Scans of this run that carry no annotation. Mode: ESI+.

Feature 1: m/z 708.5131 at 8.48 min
peaks <- data.frame(mz = c(383.1315, 439.1981, 495.2622, 496.2644, 497.2649, 551.3262, 552.3289, 553.3323, 607.3899, 608.3926, 609.3979, 663.4547, 664.4576, 665.4581),
  h = c(32, 144, 846, 280, 46, 999, 318, 68, 954, 461, 81, 757, 362, 92))

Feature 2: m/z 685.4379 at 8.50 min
peaks <- data.frame(mz = c(683.4380, 685.4373),
  h = c(16, 999))

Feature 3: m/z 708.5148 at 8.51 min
peaks <- data.frame(mz = c(439.1974, 440.1987, 495.2634, 496.2667, 497.2719, 551.3267, 552.3312, 553.3296, 607.3908, 608.3932, 609.3997, 663.4525, 664.4576, 665.4656),
  h = c(109, 48, 919, 320, 51, 999, 367, 54, 903, 482, 80, 714, 327, 75))

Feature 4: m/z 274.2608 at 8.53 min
peaks <- data.frame(mz = c(70.0326, 88.0467, 106.0582, 218.0919, 254.2297, 256.2474, 274.2612),
  h = c(59, 109, 103, 48, 88, 132, 999))

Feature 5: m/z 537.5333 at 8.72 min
peaks <- data.frame(mz = c(281.2820, 282.2672, 283.2701, 284.2725, 299.2932, 300.2967),
  h = c(142, 999, 245, 36, 200, 35))

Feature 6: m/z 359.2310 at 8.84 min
peaks <- data.frame(mz = c(176.0442, 184.9577, 191.0468, 359.2299),
  h = c(61, 57, 51, 999))

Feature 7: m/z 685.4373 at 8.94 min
peaks <- data.frame(mz = c(123.0138, 162.0282, 176.0114, 176.0473, 182.7979, 184.9632, 355.0562, 361.0248, 363.1743, 682.2695, 683.4360, 683.5222, 685.4370),
  h = c(20, 24, 23, 66, 24, 32, 24, 21, 24, 22, 413, 21, 999))

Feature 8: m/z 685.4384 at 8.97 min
peaks <- data.frame(mz = c(173.9904, 176.0414, 184.9607, 216.9287, 338.0397, 344.0310, 527.1574, 683.2818, 683.4325, 685.4368),
  h = c(20, 27, 36, 32, 21, 20, 26, 20, 400, 999))

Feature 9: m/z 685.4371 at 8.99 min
peaks <- data.frame(mz = c(176.0452, 179.0090, 244.9672, 381.0177, 455.2637, 527.1664, 683.4378, 683.5596, 683.6547, 685.4369),
  h = c(64, 26, 24, 26, 24, 40, 539, 28, 41, 999))

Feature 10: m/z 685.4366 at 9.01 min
peaks <- data.frame(mz = c(176.0447, 184.9591, 202.0304, 217.0261, 242.9232, 277.1264, 365.0959, 683.4354, 683.6231, 685.4384),
  h = c(84, 47, 24, 25, 28, 31, 58, 369, 31, 999))

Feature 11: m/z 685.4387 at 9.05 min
peaks <- data.frame(mz = c(162.9768, 176.0416, 184.9615, 242.9236, 312.0237, 365.1073, 683.4379, 685.4365),
  h = c(40, 105, 50, 43, 47, 77, 722, 999))

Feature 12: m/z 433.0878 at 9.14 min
peaks <- data.frame(mz = c(90.9473, 104.9648, 158.9426, 162.0269, 176.0448, 176.9947, 184.8672, 184.9593, 203.0328, 267.0309, 268.0345, 365.0955, 366.1066, 430.3131),
  h = c(66, 54, 106, 98, 65, 35, 32, 69, 38, 391, 64, 999, 89, 45))

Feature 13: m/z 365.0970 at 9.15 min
peaks <- data.frame(mz = c(90.9485, 158.9420, 162.0297, 203.0357, 305.0815, 363.1532, 363.2402, 365.0963),
  h = c(95, 166, 84, 83, 46, 47, 50, 999))

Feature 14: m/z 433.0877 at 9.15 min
peaks <- data.frame(mz = c(90.9474, 104.9659, 109.0745, 146.9788, 158.9431, 162.0275, 164.9930, 176.9963, 184.8692, 184.9613, 203.0432, 204.0416, 207.0037, 267.0318, 268.0338, 305.0699, 347.0869, 365.0960, 366.1021, 367.1016, 430.3155),
  h = c(76, 94, 31, 78, 65, 54, 57, 52, 32, 53, 63, 33, 40, 626, 70, 32, 43, 999, 144, 46, 31))

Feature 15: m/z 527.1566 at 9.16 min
peaks <- data.frame(mz = c(90.9497, 158.9409, 176.0500, 184.8685, 184.9603, 347.0826, 348.0867, 365.0954, 401.2122, 443.8009, 527.1552),
  h = c(49, 34, 26, 27, 84, 86, 49, 190, 20, 20, 999))

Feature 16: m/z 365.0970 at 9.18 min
peaks <- data.frame(mz = c(90.9469, 123.0921, 158.9415, 184.8680, 185.0236, 203.0348, 347.0879, 363.2452, 365.0981),
  h = c(192, 50, 56, 71, 33, 230, 74, 38, 999))

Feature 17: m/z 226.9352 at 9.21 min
peaks <- data.frame(mz = c(83.0559, 90.9470, 97.0774, 111.0884, 114.1028, 125.0455, 128.1195, 138.9422, 148.0636, 156.9543, 160.0736, 184.1863, 185.1864, 209.1134),
  h = c(127, 220, 67, 78, 62, 101, 67, 63, 256, 60, 47, 999, 124, 62))

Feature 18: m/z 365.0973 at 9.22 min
peaks <- data.frame(mz = c(90.9479, 158.9426, 176.0470, 184.8683, 203.0332, 226.9336, 347.0849, 365.0970),
  h = c(635, 328, 55, 169, 141, 138, 57, 999))

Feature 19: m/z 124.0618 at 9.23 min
peaks <- data.frame(mz = c(80.0198, 83.0317, 95.0225, 107.0328, 122.0736, 124.0619),
  h = c(56, 169, 38, 82, 88, 999))

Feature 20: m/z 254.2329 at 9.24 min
peaks <- data.frame(mz = c(69.0368, 83.0553, 97.0717, 107.0318, 109.0755, 123.0904, 128.1185, 132.0450, 137.1096, 147.0682, 156.1521, 210.2057, 212.2198, 213.2229, 254.2320),
  h = c(44, 42, 33, 50, 47, 110, 53, 42, 40, 39, 77, 39, 999, 116, 229))

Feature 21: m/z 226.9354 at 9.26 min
peaks <- data.frame(mz = c(85.0494, 90.9466, 100.0838, 136.0891, 148.0632, 160.0698, 172.0669, 184.1868, 185.0815, 185.1895, 189.0954),
  h = c(50, 101, 78, 56, 291, 54, 73, 999, 61, 153, 101))

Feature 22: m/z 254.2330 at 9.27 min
peaks <- data.frame(mz = c(69.0347, 81.0362, 83.0574, 97.0697, 109.0751, 123.0896, 137.1102, 142.1356, 156.1516, 193.1719, 200.0751, 210.2047, 212.2202, 213.2236, 254.2343),
  h = c(47, 37, 31, 42, 55, 45, 47, 33, 82, 34, 37, 74, 999, 112, 207))

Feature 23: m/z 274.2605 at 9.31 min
peaks <- data.frame(mz = c(70.0331, 88.0473, 106.0575, 148.0620, 212.2225, 230.2284, 254.2306, 256.2478, 257.2538, 274.2611),
  h = c(69, 137, 111, 53, 47, 33, 54, 245, 80, 999))

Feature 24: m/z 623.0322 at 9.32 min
peaks <- data.frame(mz = c(125.9690, 287.9359, 290.9189, 291.9270, 329.9482, 331.9441, 333.9402, 351.9512, 353.9498, 393.9625, 413.9728, 415.9668, 455.9810, 457.9804, 475.9905, 476.9893, 477.9836, 478.9726, 540.0041, 541.0085, 558.0142, 623.0321),
  h = c(43, 44, 41, 55, 47, 58, 43, 59, 43, 178, 104, 121, 162, 49, 175, 40, 316, 41, 999, 75, 285, 943))

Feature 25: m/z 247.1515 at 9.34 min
peaks <- data.frame(mz = c(107.0325, 124.0614, 125.0653, 148.0639, 165.0923),
  h = c(74, 999, 52, 327, 115))

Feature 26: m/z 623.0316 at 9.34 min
peaks <- data.frame(mz = c(287.9361, 289.9307, 331.9431, 351.9541, 353.9471, 393.9648, 413.9692, 415.9650, 455.9813, 457.9770, 475.9896, 477.9861, 540.0029, 541.0064, 558.0140, 559.0154, 623.0325),
  h = c(45, 65, 107, 49, 48, 152, 106, 105, 134, 50, 132, 303, 921, 74, 327, 43, 999))

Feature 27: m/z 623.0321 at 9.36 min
peaks <- data.frame(mz = c(289.9310, 291.9276, 329.9469, 331.9449, 351.9492, 393.9643, 395.9623, 413.9707, 415.9651, 455.9826, 457.9773, 475.9906, 477.9856, 540.0030, 541.0057, 558.0146, 602.0203, 623.0334),
  h = c(53, 62, 44, 91, 55, 226, 52, 164, 139, 192, 85, 180, 419, 852, 115, 337, 45, 999))

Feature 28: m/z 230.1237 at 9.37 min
peaks <- data.frame(mz = c(65.9998, 82.0357, 100.9304, 107.0336, 114.9200, 117.9335, 118.9415, 119.9493, 121.9482, 124.0614, 128.9391, 129.9429, 145.9347, 148.0633, 149.0612, 172.0638, 189.0939, 230.1226),
  h = c(45, 46, 53, 175, 41, 61, 225, 209, 46, 593, 117, 52, 41, 234, 166, 64, 53, 999))

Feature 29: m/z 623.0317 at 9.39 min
peaks <- data.frame(mz = c(289.9360, 331.9450, 333.9421, 351.9552, 373.9551, 393.9633, 413.9715, 415.9663, 455.9809, 457.9800, 475.9895, 477.9860, 540.0045, 541.0067, 558.0159, 623.0309),
  h = c(58, 83, 39, 51, 41, 139, 103, 112, 128, 50, 149, 289, 786, 91, 243, 999))

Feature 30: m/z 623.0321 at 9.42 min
peaks <- data.frame(mz = c(125.9660, 269.9266, 287.9348, 289.9303, 290.9187, 311.9334, 331.9431, 351.9504, 353.9474, 393.9621, 413.9717, 415.9695, 455.9825, 457.9782, 475.9898, 477.9857, 540.0042, 541.0045, 558.0167, 623.0320),
  h = c(43, 52, 38, 53, 48, 50, 120, 69, 46, 189, 146, 120, 194, 61, 191, 342, 979, 118, 308, 999))

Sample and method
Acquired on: impact HD
Run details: method: C18 reversed phase, positive ESI, Q-TOF (impact HD); run type: blank
Project: Amycolatopsis sp AA4 - small dataset
